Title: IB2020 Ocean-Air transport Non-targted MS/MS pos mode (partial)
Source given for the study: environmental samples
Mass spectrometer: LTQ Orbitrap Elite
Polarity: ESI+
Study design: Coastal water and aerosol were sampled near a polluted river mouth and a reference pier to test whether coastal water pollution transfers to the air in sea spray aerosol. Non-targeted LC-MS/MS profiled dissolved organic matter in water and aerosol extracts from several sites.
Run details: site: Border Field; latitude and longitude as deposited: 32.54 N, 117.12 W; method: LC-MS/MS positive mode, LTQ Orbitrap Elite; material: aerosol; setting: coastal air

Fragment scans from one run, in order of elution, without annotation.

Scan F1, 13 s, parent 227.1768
100.1117 677; 209.1643 490; 227.1750 999

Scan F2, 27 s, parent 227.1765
100.1116 634; 209.1644 399; 227.1749 999

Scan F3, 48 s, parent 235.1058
111.0532 165; 113.9637 30; 131.9739 57; 151.0385 466; 217.1226 22;
235.1060 999

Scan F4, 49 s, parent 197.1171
93.0696 40; 109.0647 56; 123.0795 139; 127.0753 42; 130.9812 32;
132.9888 48; 133.1008 73; 135.1164 203; 137.0591 130; 137.0957 82;
143.0016 83; 151.0743 113; 151.1109 82; 155.0696 42; 155.1062 78;
161.0948 106; 169.0853 33; 169.0985 30; 178.9992 119; 179.0697 55;
179.1057 598; 197.1147 999

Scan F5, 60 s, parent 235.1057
111.0531 167; 113.9635 20; 131.9738 22; 151.0385 491; 163.0272 39;
181.0377 25; 207.0533 225; 225.0634 26; 235.1059 999

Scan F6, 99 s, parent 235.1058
111.0533 174; 151.0387 443; 217.1583 19; 235.1062 999

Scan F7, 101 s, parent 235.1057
111.0533 166; 151.0386 454; 217.1226 19; 217.1589 20; 235.1061 999

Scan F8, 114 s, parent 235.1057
111.0533 167; 151.0388 462; 217.1589 20; 235.1063 999

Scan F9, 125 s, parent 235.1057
111.0531 176; 151.0385 480; 235.1060 999

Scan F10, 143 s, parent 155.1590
91.0538 178; 92.0601 285; 109.0645 38; 113.9632 60; 121.0977 777;
131.9738 101; 155.1591 999

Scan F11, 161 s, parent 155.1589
91.0539 164; 92.0601 288; 121.0978 742; 155.1588 999

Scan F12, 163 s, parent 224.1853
51.0074 81; 56.9928 78; 90.9531 96; 94.1011 98; 107.9341 91;
155.9743 229; 165.0908 831; 165.2027 89; 177.9559 310; 200.9717 312;
206.0814 170; 206.1162 349; 206.1534 999

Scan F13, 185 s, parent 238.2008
138.1277 40; 150.0905 64; 196.1328 999; 220.0968 51; 220.1334 60;
220.1696 116

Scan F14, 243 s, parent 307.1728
185.1360 999; 186.1394 74; 307.1728 790

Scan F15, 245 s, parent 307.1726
185.1360 999; 186.1394 76; 307.1728 754

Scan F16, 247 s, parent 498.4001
82.9419 48; 107.1456 49; 107.8676 44; 108.9234 51; 114.0563 45;
151.1926 57; 204.9138 47; 209.1630 51; 246.1502 88; 248.1249 44;
336.2259 75; 404.0269 53; 435.3330 393; 453.3424 999; 480.2457 86;
484.4628 58; 485.8198 47; 486.7637 44

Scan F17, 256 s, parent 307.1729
185.1362 999; 186.1395 79; 307.1729 780

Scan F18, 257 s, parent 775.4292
775.4283 999; 775.5483 41; 775.6055 32

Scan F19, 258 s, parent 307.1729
185.1362 999; 186.1395 76; 307.1730 778

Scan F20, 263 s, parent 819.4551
819.4533 999

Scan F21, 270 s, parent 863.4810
174.8295 5; 863.4792 999

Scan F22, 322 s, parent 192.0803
146.1040 15; 152.0607 28; 169.0644 357; 178.0381 126; 187.0434 194;
192.0805 999

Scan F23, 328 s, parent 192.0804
169.0646 347; 192.0801 999

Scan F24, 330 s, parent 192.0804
160.0755 19; 169.0645 373; 192.0804 999

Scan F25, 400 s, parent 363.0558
241.1193 999; 363.0555 578

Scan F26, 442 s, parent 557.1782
279.0925 999; 477.2503 117

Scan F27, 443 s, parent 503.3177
503.2227 138; 503.3174 999

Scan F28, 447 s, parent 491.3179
490.3424 104; 491.2713 42; 491.3177 999

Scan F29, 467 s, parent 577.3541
287.1450 11; 505.3334 271; 506.3367 71; 577.3476 999

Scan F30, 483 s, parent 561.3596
561.3596 999

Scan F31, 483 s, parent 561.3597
561.3605 999

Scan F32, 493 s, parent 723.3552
74.8972 720; 77.0256 612; 120.0400 633; 151.8444 667; 152.1366 682;
237.0269 742; 251.1237 999; 259.0926 643; 277.9202 633; 285.7578 735;
299.1670 646; 305.2258 732; 398.2715 688; 441.8981 646; 495.3331 627;
504.1144 598; 569.5839 636; 587.4890 803; 596.8406 708; 637.2438 693;
656.8630 713; 691.6447 684

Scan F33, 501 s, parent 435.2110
146.9814 185; 155.0674 204; 164.9919 30; 207.1351 51; 217.0231 55;
223.0684 211; 235.0336 179; 265.0812 58; 279.1927 31; 321.1422 32;
335.1218 737; 435.2172 999

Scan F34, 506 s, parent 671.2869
195.0623 199; 209.0786 208; 213.0736 105; 227.0892 135; 281.0987 391;
295.1143 777; 299.1096 164; 309.1300 307; 313.1244 319; 327.1414 100;
367.1358 243; 381.1509 999; 395.1668 446; 399.1616 499; 413.1763 346;
467.1874 560; 481.2039 413; 485.1953 135; 499.2132 363; 567.2388 403;
585.2481 235; 671.2771 614

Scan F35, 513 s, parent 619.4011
619.4005 999

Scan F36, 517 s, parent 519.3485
184.0728 275; 185.0765 70; 239.0889 24; 259.1660 19; 303.1922 159;
309.1293 15; 385.2701 95; 429.2598 246; 430.2640 23; 501.2775 34;
519.3518 999

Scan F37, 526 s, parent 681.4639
680.4605 166; 681.4634 999

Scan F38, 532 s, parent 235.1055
111.0532 224; 151.0386 565; 152.0418 25; 235.1054 999

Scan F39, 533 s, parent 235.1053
111.0532 182; 151.0386 470; 235.1055 999

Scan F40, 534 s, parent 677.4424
677.4419 999

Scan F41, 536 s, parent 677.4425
677.4418 999; 677.5444 29; 677.5859 28

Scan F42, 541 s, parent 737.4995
737.4991 999

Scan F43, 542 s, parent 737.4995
737.4993 999

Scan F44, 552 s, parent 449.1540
243.0467 65; 257.0626 71; 271.0775 50; 383.0966 89; 403.1218 270;
408.1263 118; 421.1331 999; 426.1383 927; 444.1490 692; 449.1560 154

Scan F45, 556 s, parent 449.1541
109.1006 42; 243.0463 50; 257.0619 46; 271.0773 46; 383.0965 70;
403.1217 266; 408.1261 110; 421.1330 999; 426.1381 949; 444.1492 659;
449.1558 144

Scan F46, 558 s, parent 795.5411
795.5408 999

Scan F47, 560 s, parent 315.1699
114.9608 28; 153.1018 32; 154.1081 331; 170.0851 640; 186.1643 31;
315.1698 999

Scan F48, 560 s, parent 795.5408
795.5411 999; 795.6686 30; 795.7235 26

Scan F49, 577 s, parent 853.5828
206.4826 10; 853.5824 999

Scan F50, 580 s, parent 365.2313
95.0850 135; 109.1007 147; 123.1165 207; 127.0750 207; 139.0749 123;
175.1480 120; 185.0956 143; 195.1009 122; 219.1374 664; 221.1523 131;
227.1792 117; 255.1737 999; 269.1896 240; 273.1841 963; 287.2000 537;
291.1940 114; 297.1839 240; 315.1944 432; 329.2106 488; 333.2054 173;
347.2212 595; 365.2342 628

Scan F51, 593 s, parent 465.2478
385.2810 59; 460.1640 36; 465.2429 999

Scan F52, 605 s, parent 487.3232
429.3185 32; 487.3171 999

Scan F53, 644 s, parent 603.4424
603.4432 999

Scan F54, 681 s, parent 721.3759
601.4263 26; 602.4258 7; 721.3757 999

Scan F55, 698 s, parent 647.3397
527.3903 38; 528.3926 11; 567.3823 5; 647.3390 999

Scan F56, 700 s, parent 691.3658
571.4162 29; 572.4194 9; 691.3656 999

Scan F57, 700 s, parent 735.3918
615.4428 23; 616.4471 10; 735.3915 999

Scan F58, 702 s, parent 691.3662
571.4171 31; 572.4209 11; 691.3657 999

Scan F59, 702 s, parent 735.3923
615.4426 26; 616.4501 7; 735.3923 999

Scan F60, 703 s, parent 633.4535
513.3768 6; 633.4534 999
